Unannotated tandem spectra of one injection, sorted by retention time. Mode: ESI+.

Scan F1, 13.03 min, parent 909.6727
398.342 , 663
399.122 , 11
399.345 , 999
400.347 , 444
401.349 , 37

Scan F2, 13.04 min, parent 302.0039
109.008 , 23
135.011 , 13
136.019 , 45
137.012 , 16
146.007 , 11
147.007 , 10
148.022 , 14
149.023 , 11
152.985 , 46
153.982 , 21
164.019 , 25
167.994 , 14
179.997 , 24
196.998 , 11
239.959 , 20
240.967 , 35
255.992 , 999
256.994 , 179
257.989 , 167
274.138 , 11
283.986 , 61

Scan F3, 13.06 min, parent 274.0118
99.009 , 599
102.955 , 428
104.044 , 647
107.048 , 990
108.037 , 818
109.006 , 780
110.054 , 580
111.041 , 723
112.021 , 971
120.041 , 999
123.008 , 618
123.081 , 438
124.027 , 599
125.031 , 504
129.043 , 476
137.080 , 457
153.968 , 485
182.997 , 438
184.004 , 514
184.994 , 590
186.009 , 438
216.940 , 485
225.984 , 466
255.987 , 714
256.137 , 942
258.964 , 952
259.107 , 457
272.069 , 504

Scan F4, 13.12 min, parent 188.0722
82.005 , 18
89.031 , 84
91.054 , 56
96.998 , 37
99.023 , 56
101.040 , 54
102.045 , 999
103.047 , 247
104.053 , 71
105.062 , 51
107.061 , 47
115.070 , 36
116.053 , 66
117.055 , 362
119.042 , 43
127.038 , 54
128.041 , 11
129.064 , 129
133.061 , 47
140.051 , 59
144.053 , 48
152.043 , 31
159.083 , 51
161.011 , 23

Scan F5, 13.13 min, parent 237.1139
86.005 , 135
91.043 , 999
94.059 , 263
94.998 , 92
97.061 , 191
97.997 , 183
99.003 , 171
102.023 , 107
104.049 , 211
105.071 , 326
108.005 , 155
108.048 , 163
109.038 , 143
119.080 , 163
120.037 , 139
127.046 , 155
128.967 , 56
129.039 , 239
130.039 , 215
132.047 , 199
133.072 , 143
135.089 , 235
159.988 , 24
174.079 , 183
193.089 , 96
217.973 , 56
219.148 , 127
237.115 , 310

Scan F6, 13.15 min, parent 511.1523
95.006 , 48
97.020 , 22
120.081 , 101
262.088 , 22
265.151 , 39
266.079 , 152
271.083 , 30
273.096 , 54
280.091 , 31
299.087 , 49
300.076 , 23
313.154 , 78
317.113 , 24
346.205 , 44
348.116 , 23
358.104 , 31
359.110 , 31
361.003 , 27
374.101 , 999
375.109 , 745
376.110 , 126
377.132 , 23
382.091 , 42
398.341 , 30
481.266 , 32
493.146 , 49
496.125 , 22
511.150 , 299

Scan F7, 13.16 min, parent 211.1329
81.072 , 305
89.030 , 150
91.052 , 425
95.039 , 293
96.044 , 299
97.099 , 341
98.052 , 999
99.069 , 257
103.047 , 401
104.057 , 233
105.023 , 622
106.027 , 269
107.995 , 239
108.071 , 341
114.087 , 431
115.061 , 814
116.062 , 114
117.068 , 197
122.002 , 191
132.042 , 329
133.076 , 203
135.112 , 185
142.062 , 407
148.112 , 221
150.094 , 120
184.113 , 150
193.112 , 90
211.132 , 293

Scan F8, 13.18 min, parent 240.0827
91.048 , 41
92.044 , 102
93.047 , 18
94.059 , 530
95.063 , 57
99.002 , 105
104.046 , 123
105.035 , 26
110.055 , 14
117.054 , 53
118.062 , 85
119.014 , 63
120.042 , 999
121.043 , 96
128.046 , 71
129.041 , 26
132.043 , 100
136.076 , 11
146.060 , 278
147.064 , 38
150.054 , 40
174.060 , 31

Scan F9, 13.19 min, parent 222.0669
91.045 , 150
92.042 , 266
93.049 , 174
94.062 , 162
94.131 , 31
95.066 , 129
102.031 , 49
103.045 , 216
104.045 , 223
106.059 , 245
107.063 , 193
108.077 , 235
110.070 , 132
110.083 , 169
115.039 , 125
116.067 , 87
118.062 , 85
119.961 , 54
120.043 , 999
121.076 , 400
122.088 , 143
128.046 , 82
133.080 , 139
136.080 , 106
145.891 , 52
146.060 , 167
156.042 , 66
205.133 , 63

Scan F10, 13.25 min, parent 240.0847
91.047 , 45
92.043 , 103
93.047 , 25
94.059 , 500
95.062 , 35
99.003 , 91
104.046 , 131
105.035 , 28
117.054 , 57
118.061 , 103
119.014 , 67
120.041 , 999
121.045 , 87
128.049 , 71
129.045 , 33
132.043 , 99
133.049 , 11
146.060 , 329
147.065 , 34
150.055 , 43
174.056 , 30

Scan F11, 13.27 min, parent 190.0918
90.943 , 108
91.048 , 393
92.052 , 185
94.055 , 294
98.923 , 72
102.041 , 325
102.910 , 59
103.051 , 999
104.053 , 511
105.861 , 99
107.076 , 136
110.106 , 181
115.051 , 108
117.047 , 181
118.053 , 258
120.042 , 271
120.163 , 108
127.006 , 108
128.046 , 163
129.027 , 131
130.066 , 674
131.064 , 167
135.121 , 77
143.063 , 181
146.079 , 267
154.073 , 240
164.076 , 95
173.026 , 190

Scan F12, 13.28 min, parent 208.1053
91.044 , 23
92.022 , 44
102.042 , 43
103.050 , 271
104.049 , 82
115.051 , 48
116.051 , 25
117.057 , 43
118.062 , 80
119.039 , 52
120.043 , 60
128.048 , 300
129.047 , 109
130.063 , 999
131.069 , 240
132.055 , 27
137.043 , 40
143.071 , 31
144.081 , 93
146.085 , 166
147.088 , 21
148.077 , 25
154.065 , 168
155.064 , 37
162.091 , 24
172.080 , 426
173.083 , 60
190.092 , 33

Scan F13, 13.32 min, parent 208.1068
91.045 , 34
92.021 , 53
102.043 , 43
103.050 , 280
104.048 , 75
115.052 , 42
116.049 , 31
117.056 , 44
118.062 , 66
119.037 , 59
120.044 , 50
127.053 , 17
128.047 , 319
129.047 , 103
130.063 , 999
131.069 , 205
132.058 , 18
137.044 , 28
143.071 , 26
144.080 , 95
146.084 , 141
148.072 , 20
154.066 , 145
155.064 , 31
162.093 , 23
172.079 , 332
173.081 , 46
190.090 , 31

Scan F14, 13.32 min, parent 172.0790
102.030 , 642
103.050 , 999
103.102 , 307
104.056 , 357
128.049 , 428
129.053 , 171
130.054 , 671
154.063 , 342
156.080 , 300
158.060 , 378

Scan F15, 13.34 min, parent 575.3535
97.030 , 458
105.063 , 411
110.064 , 684
111.029 , 320
118.094 , 398
120.049 , 484
123.078 , 848
132.046 , 562
277.207 , 506
282.103 , 385
283.113 , 714
291.085 , 329
296.128 , 363
305.087 , 389
308.072 , 381
347.095 , 368
394.142 , 355
395.291 , 428
437.111 , 333
440.181 , 389
441.110 , 329
478.314 , 999
557.235 , 744
558.340 , 338
559.336 , 787
572.262 , 420
573.153 , 402
573.324 , 926

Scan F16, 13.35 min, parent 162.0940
89.031 , 488
94.035 , 33
103.057 , 155
104.929 , 52
105.070 , 999
106.061 , 220
108.068 , 206
120.046 , 122
144.030 , 169

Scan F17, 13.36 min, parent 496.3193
98.091 , 520
99.096 , 29
284.129 , 7
336.154 , 8
360.215 , 7
419.223 , 24
431.224 , 13
433.247 , 51
434.250 , 15
449.250 , 11
465.275 , 672
466.278 , 204
467.273 , 37
496.317 , 999

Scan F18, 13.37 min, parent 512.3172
98.091 , 21
110.090 , 6
126.089 , 9
305.097 , 5
401.201 , 6
403.235 , 8
416.196 , 6
417.217 , 14
421.246 , 8
429.219 , 10
431.232 , 92
432.237 , 23
433.225 , 15
435.230 , 13
448.228 , 9
449.242 , 56
450.248 , 16
461.241 , 5
463.258 , 114
464.261 , 32
481.270 , 125
482.275 , 28
483.286 , 5
512.312 , 999

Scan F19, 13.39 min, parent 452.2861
96.038 , 246
98.050 , 34
99.041 , 35
108.041 , 26
109.028 , 31
114.049 , 29
126.052 , 60
144.067 , 62
264.201 , 69
265.206 , 20
273.109 , 21
276.198 , 56
278.104 , 21
282.208 , 272
283.206 , 29
294.202 , 409
295.206 , 71
306.204 , 29
315.118 , 25
324.218 , 168
325.222 , 37
342.228 , 602
343.232 , 128
360.237 , 999
361.242 , 208
362.242 , 32
436.095 , 25
450.292 , 56

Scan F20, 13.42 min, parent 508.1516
128.046 , 91
268.103 , 76
279.109 , 58
297.111 , 96
301.092 , 62
308.086 , 65
309.096 , 90
310.097 , 59
315.083 , 61
325.099 , 107
327.120 , 78
343.111 , 105
353.094 , 81
371.112 , 83
372.121 , 97
394.259 , 56
431.246 , 52
463.253 , 78
464.159 , 60
472.125 , 55
481.265 , 95
488.115 , 241
489.123 , 118
490.154 , 188
491.158 , 97
506.146 , 223
506.348 , 68
508.151 , 999

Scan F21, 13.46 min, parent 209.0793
91.043 , 109
92.039 , 36
93.052 , 73
94.063 , 50
97.023 , 32
98.056 , 56
102.045 , 97
103.050 , 642
104.051 , 181
107.055 , 34
115.051 , 69
116.050 , 70
117.055 , 49
118.069 , 78
120.069 , 58
121.063 , 127
126.042 , 37
127.057 , 38
128.049 , 261
129.051 , 79
130.064 , 999
131.069 , 173
140.052 , 33
144.078 , 66
146.072 , 73
147.066 , 37
154.065 , 73
172.078 , 256

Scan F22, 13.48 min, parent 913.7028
148.041 , 37
284.100 , 51
295.111 , 33
300.124 , 34
339.086 , 34
357.020 , 40
364.121 , 33
369.106 , 33
373.213 , 50
387.289 , 33
389.166 , 39
399.170 , 41
400.357 , 561
401.364 , 999
402.371 , 411
403.389 , 34
412.105 , 38
442.166 , 34
471.123 , 32
494.189 , 34
517.295 , 35
518.257 , 35
526.125 , 41
545.231 , 51
571.053 , 36
584.355 , 39
629.231 , 41
843.498 , 36

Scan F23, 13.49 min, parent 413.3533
91.049 , 33
95.045 , 11
98.094 , 40
107.087 , 16
109.103 , 15
122.105 , 11
132.045 , 12
266.075 , 12
269.187 , 16
271.202 , 13
272.231 , 17
274.111 , 31
275.098 , 19
301.117 , 12
326.262 , 12
328.302 , 117
329.298 , 48
330.318 , 24
342.108 , 17
352.118 , 11
356.318 , 34
394.303 , 43
395.163 , 16
395.327 , 19
396.117 , 13
396.323 , 25
411.314 , 26
413.347 , 999

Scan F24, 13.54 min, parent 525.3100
116.104 , 83
120.076 , 217
128.047 , 77
130.063 , 137
275.081 , 70
277.090 , 160
278.103 , 141
303.093 , 83
313.153 , 468
314.146 , 100
327.169 , 397
331.071 , 293
339.099 , 103
349.073 , 296
359.100 , 438
360.107 , 92
360.223 , 96
361.090 , 70
367.090 , 331
369.099 , 181
387.100 , 999
388.095 , 224
389.118 , 72
412.217 , 73
489.142 , 72
506.133 , 260
507.137 , 164
509.169 , 110

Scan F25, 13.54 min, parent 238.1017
90.970 , 126
91.050 , 999
92.917 , 165
94.055 , 236
96.038 , 614
97.992 , 291
102.050 , 354
104.052 , 165
107.100 , 338
115.031 , 260
116.035 , 291
117.020 , 189
120.037 , 291
129.050 , 236
133.930 , 102
150.817 , 71
156.044 , 362
179.105 , 71
220.067 , 252

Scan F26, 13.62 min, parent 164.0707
92.044 , 315
93.057 , 230
94.019 , 217
95.057 , 210
103.037 , 638
105.071 , 999
106.061 , 145
120.035 , 118
121.068 , 302

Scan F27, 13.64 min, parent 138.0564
91.051 , 57
92.041 , 511
93.050 , 132
120.035 , 999
121.045 , 517
122.959 , 57
123.046 , 195

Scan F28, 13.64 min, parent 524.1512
120.080 , 548
132.041 , 105
277.098 , 142
289.127 , 96
313.148 , 999
314.150 , 157
323.119 , 99
343.102 , 146
347.096 , 114
349.078 , 223
355.262 , 151
359.110 , 253
360.218 , 96
367.096 , 259
368.118 , 128
369.093 , 157
373.088 , 201
385.166 , 104
387.095 , 758
388.103 , 361
389.143 , 99
412.218 , 116
468.284 , 102
479.040 , 153
506.150 , 122
507.199 , 101
522.157 , 212
522.320 , 204

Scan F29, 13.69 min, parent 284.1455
91.049 , 267
92.040 , 159
103.047 , 928
105.058 , 119
116.057 , 101
117.044 , 166
120.043 , 741
121.047 , 336
122.066 , 98
123.099 , 129
128.043 , 131
130.065 , 999
131.055 , 106
132.074 , 88
136.000 , 111
137.080 , 88
165.020 , 111
172.059 , 98
186.124 , 124
251.080 , 93
258.131 , 141
264.108 , 121
265.129 , 131
266.102 , 93
267.095 , 93
269.152 , 88
270.067 , 91
282.120 , 202

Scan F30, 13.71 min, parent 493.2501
105.064 , 108
120.076 , 515
287.098 , 80
295.112 , 583
296.106 , 120
301.174 , 97
310.081 , 93
318.184 , 121
324.073 , 90
330.186 , 131
331.104 , 172
335.108 , 90
339.082 , 92
346.189 , 595
347.199 , 113
355.136 , 142
359.116 , 232
366.178 , 167
394.178 , 601
396.191 , 97
401.263 , 173
422.171 , 154
429.258 , 999
430.248 , 108
465.242 , 102
477.237 , 82
491.097 , 111
491.249 , 103

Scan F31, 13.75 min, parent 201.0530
89.035 , 452
91.052 , 490
96.856 , 38
97.090 , 289
98.072 , 245
98.985 , 220
104.049 , 264
115.061 , 270
116.041 , 251
117.057 , 999
127.112 , 88
128.064 , 251
129.036 , 239
130.047 , 415
144.120 , 214
153.822 , 138
155.069 , 496
156.150 , 119
173.018 , 214

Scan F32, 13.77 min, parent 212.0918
90.032 , 34
91.046 , 78
92.049 , 32
95.986 , 31
98.048 , 133
103.049 , 36
109.076 , 32
113.033 , 633
114.036 , 286
115.059 , 219
116.043 , 78
126.055 , 31
129.039 , 31
133.052 , 35
134.041 , 33
139.057 , 36
140.048 , 999
141.057 , 64
152.027 , 32
159.057 , 31
165.058 , 34
166.069 , 32
167.067 , 88
168.060 , 54
169.070 , 48
181.167 , 31
185.074 , 102
195.103 , 34

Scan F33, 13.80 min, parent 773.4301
277.057 , 133
291.083 , 123
302.017 , 164
313.123 , 125
321.188 , 206
333.089 , 106
334.137 , 126
335.105 , 122
349.192 , 115
351.227 , 117
352.144 , 115
353.114 , 140
365.137 , 144
367.146 , 233
368.162 , 376
369.109 , 231
421.158 , 111
473.155 , 137
474.103 , 137
489.190 , 108
493.287 , 228
494.259 , 159
526.297 , 178
527.301 , 123
532.257 , 122
592.362 , 161
593.344 , 180
773.425 , 999

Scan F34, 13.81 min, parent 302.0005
109.009 , 107
117.054 , 114
118.062 , 70
121.009 , 42
123.021 , 94
134.016 , 203
135.022 , 104
136.019 , 156
137.008 , 55
148.022 , 87
149.028 , 45
150.041 , 90
152.982 , 213
160.018 , 69
161.031 , 122
162.039 , 78
164.018 , 63
166.994 , 60
167.995 , 129
179.997 , 65
190.039 , 80
207.993 , 51
222.009 , 55
255.992 , 999
256.993 , 242
257.987 , 205
283.985 , 178
301.997 , 76

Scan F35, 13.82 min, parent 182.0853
91.046 , 113
93.046 , 409
94.064 , 106
95.045 , 217
96.035 , 999
98.051 , 180
98.971 , 65
104.047 , 238
106.069 , 178
107.065 , 94
108.076 , 236
109.054 , 72
110.058 , 628
111.061 , 142
112.071 , 70
113.059 , 96
120.050 , 164
122.055 , 111
123.068 , 72
125.061 , 104
126.048 , 106
136.064 , 385
137.024 , 89
137.097 , 94
140.061 , 486
164.084 , 308
165.068 , 140
177.091 , 72

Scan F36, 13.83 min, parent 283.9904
91.045 , 999
92.040 , 367
94.063 , 448
98.089 , 390
105.063 , 953
106.053 , 551
107.049 , 436
110.074 , 402
113.059 , 436
117.061 , 413
119.059 , 471
120.050 , 987
121.056 , 356
128.057 , 666
129.052 , 448
133.077 , 528
147.016 , 494
150.093 , 425
158.070 , 448
161.031 , 608
167.058 , 689
208.041 , 390
256.992 , 344
267.121 , 631
268.135 , 379
269.003 , 379
274.114 , 413
282.139 , 700

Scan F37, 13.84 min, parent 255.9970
91.051 , 749
94.073 , 569
95.053 , 264
102.035 , 597
104.044 , 500
105.045 , 583
107.061 , 583
108.002 , 444
108.059 , 555
109.007 , 513
109.928 , 97
110.056 , 375
115.057 , 375
121.009 , 833
129.152 , 180
130.144 , 527
136.015 , 999
140.062 , 569
150.986 , 638
159.870 , 236
160.006 , 472
168.006 , 430
212.149 , 624
222.016 , 500
255.996 , 652

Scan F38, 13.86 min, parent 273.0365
89.032 , 110
91.051 , 54
103.066 , 68
108.056 , 48
109.020 , 57
110.056 , 93
111.034 , 79
111.977 , 386
112.984 , 61
116.047 , 999
117.044 , 255
120.040 , 63
122.080 , 48
123.077 , 50
128.047 , 60
129.988 , 314
130.052 , 65
130.993 , 109
138.061 , 55
144.044 , 463
145.051 , 72
157.075 , 51
253.031 , 61
254.082 , 70
259.086 , 54
260.091 , 113
270.304 , 50
273.040 , 260

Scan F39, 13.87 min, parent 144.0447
97.004 , 266
98.988 , 61
112.022 , 511
113.034 , 999
115.029 , 377
115.922 , 133
144.046 , 283

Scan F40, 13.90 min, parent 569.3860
98.089 , 129
264.074 , 59
270.072 , 133
271.083 , 74
275.126 , 64
278.126 , 67
283.071 , 61
287.092 , 79
293.108 , 64
299.107 , 66
315.077 , 77
323.100 , 62
336.123 , 61
363.151 , 81
376.197 , 62
377.172 , 100
379.212 , 91
380.291 , 145
393.281 , 204
394.298 , 112
397.211 , 136
405.088 , 67
435.173 , 67
521.295 , 146
539.310 , 155
566.361 , 77
567.285 , 73
569.379 , 999

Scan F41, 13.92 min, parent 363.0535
120.042 , 34
254.034 , 55
257.057 , 34
263.085 , 33
264.063 , 66
265.067 , 48
268.133 , 115
269.049 , 60
270.053 , 42
284.000 , 29
287.049 , 36
289.118 , 28
296.108 , 28
297.053 , 352
298.043 , 469
299.044 , 115
300.019 , 70
304.070 , 29
315.068 , 999
316.052 , 676
317.060 , 150
318.038 , 54
344.015 , 101
344.163 , 31
345.126 , 31
346.014 , 27
361.200 , 27
363.053 , 310

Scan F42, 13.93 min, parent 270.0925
91.050 , 337
95.084 , 207
98.065 , 230
105.075 , 402
106.062 , 148
120.083 , 248
128.068 , 225
130.160 , 213
136.025 , 278
136.103 , 100
140.055 , 987
144.048 , 266
154.058 , 230
158.055 , 160
162.078 , 290
167.073 , 213
171.125 , 177
180.994 , 189
185.077 , 360
197.966 , 142
209.994 , 171
220.885 , 100
252.041 , 301
254.130 , 343
267.853 , 100
268.017 , 230
268.188 , 301
270.091 , 999

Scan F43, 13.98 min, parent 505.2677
105.030 , 157
108.066 , 139
120.036 , 355
146.025 , 157
260.107 , 231
297.105 , 174
298.101 , 168
307.129 , 705
308.137 , 209
342.203 , 248
344.106 , 265
347.114 , 290
349.107 , 159
361.181 , 163
362.209 , 239
367.097 , 224
369.126 , 174
370.111 , 194
406.192 , 735
417.253 , 322
443.180 , 168
445.242 , 999
446.259 , 242
485.194 , 198
486.156 , 283
487.157 , 141
490.149 , 166
503.224 , 412

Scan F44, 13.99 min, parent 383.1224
104.045 , 146
106.061 , 275
115.051 , 354
120.042 , 346
128.052 , 167
130.054 , 170
256.098 , 167
273.099 , 226
274.098 , 141
300.104 , 160
301.092 , 334
301.207 , 135
315.077 , 167
319.110 , 434
320.103 , 137
337.112 , 158
345.095 , 287
346.146 , 134
347.101 , 450
348.096 , 174
349.117 , 148
363.122 , 342
364.136 , 356
365.126 , 243
365.272 , 205
367.118 , 195
381.184 , 644
383.125 , 999

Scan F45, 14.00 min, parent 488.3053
98.091 , 521
268.106 , 31
273.116 , 24
289.102 , 30
295.090 , 25
307.109 , 35
315.075 , 34
323.088 , 35
324.096 , 35
329.972 , 40
337.069 , 30
350.102 , 23
350.242 , 26
351.080 , 52
354.149 , 33
377.143 , 35
404.261 , 41
421.283 , 123
457.259 , 656
458.264 , 174
459.261 , 276
460.283 , 46
468.197 , 24
469.133 , 31
471.148 , 26
486.159 , 24
486.271 , 47
488.303 , 999

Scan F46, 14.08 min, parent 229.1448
91.050 , 176
93.053 , 169
95.058 , 117
96.044 , 112
99.049 , 127
103.056 , 106
105.066 , 610
106.044 , 114
107.049 , 999
108.060 , 275
109.072 , 138
113.031 , 99
113.094 , 189
115.050 , 150
116.038 , 91
117.068 , 109
119.064 , 197
128.046 , 99
130.058 , 117
131.072 , 114
133.047 , 130
135.092 , 213
145.060 , 106
157.050 , 125
162.044 , 143
182.137 , 112
198.082 , 99
213.078 , 125

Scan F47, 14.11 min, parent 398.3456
91.047 , 6
93.063 , 7
95.079 , 11
98.091 , 505
99.095 , 33
105.067 , 17
107.081 , 18
109.097 , 13
119.081 , 15
121.098 , 9
123.081 , 9
126.125 , 44
133.098 , 9
145.098 , 5
147.113 , 8
149.127 , 6
161.131 , 32
396.329 , 10
398.343 , 999

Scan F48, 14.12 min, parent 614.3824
98.091 , 37
270.115 , 11
272.091 , 16
329.084 , 15
333.181 , 18
349.149 , 17
352.220 , 18
361.181 , 21
363.174 , 44
364.174 , 33
377.183 , 45
379.200 , 126
380.192 , 16
381.194 , 25
391.082 , 11
397.211 , 128
398.219 , 20
398.333 , 46
399.341 , 13
459.126 , 13
565.330 , 80
566.337 , 13
583.337 , 58
584.347 , 24
585.335 , 14
612.221 , 19
612.334 , 13
614.376 , 999

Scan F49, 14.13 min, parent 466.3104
98.091 , 440
120.048 , 55
295.061 , 50
297.006 , 45
301.995 , 48
309.017 , 61
329.984 , 99
335.237 , 207
337.019 , 63
353.240 , 49
362.150 , 61
363.147 , 50
385.007 , 63
403.028 , 66
404.021 , 47
408.048 , 49
410.268 , 115
423.059 , 57
428.279 , 172
429.286 , 95
431.022 , 91
432.001 , 45
435.266 , 999
436.265 , 286
449.029 , 93
450.029 , 78
464.255 , 90
466.303 , 664

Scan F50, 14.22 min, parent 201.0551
89.032 , 56
102.043 , 335
103.051 , 655
104.051 , 81
105.051 , 24
113.045 , 22
114.040 , 153
114.964 , 17
115.051 , 713
116.050 , 219
117.051 , 127
117.930 , 20
123.078 , 47
128.045 , 159
129.054 , 123
130.063 , 999
131.066 , 162
132.056 , 30
140.045 , 138
141.056 , 90
142.061 , 20
147.009 , 18
155.063 , 70
156.055 , 20
158.063 , 17
160.023 , 32
162.032 , 26
174.033 , 37

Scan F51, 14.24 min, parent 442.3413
98.091 , 80
117.090 , 369
120.051 , 102
132.039 , 86
277.086 , 89
279.090 , 103
281.094 , 83
285.090 , 72
287.126 , 92
291.218 , 117
295.073 , 65
305.034 , 68
346.113 , 80
353.237 , 70
363.117 , 95
369.129 , 76
371.269 , 72
392.978 , 66
413.138 , 76
422.112 , 76
422.288 , 91
423.152 , 78
425.142 , 82
425.310 , 999
426.302 , 95
427.121 , 133
427.324 , 72
440.248 , 116

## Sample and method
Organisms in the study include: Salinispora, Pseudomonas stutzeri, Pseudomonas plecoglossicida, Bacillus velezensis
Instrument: micrOTOF-Q II
Study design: Marine bacterial isolates were grown in A1 liquid medium and extracted with ethyl acetate for molecular networking. The runs cover different isolates plus a medium control.
Preparation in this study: Cultivation in A1 liquid medium, ethyl acetate extraction, LC-MS on micrOTOF-Q II.
Sample: material: culture extract; medium: A1 liquid medium; extract: ethyl acetate
Project: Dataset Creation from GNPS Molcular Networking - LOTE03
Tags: Marine, Bacteria
Repository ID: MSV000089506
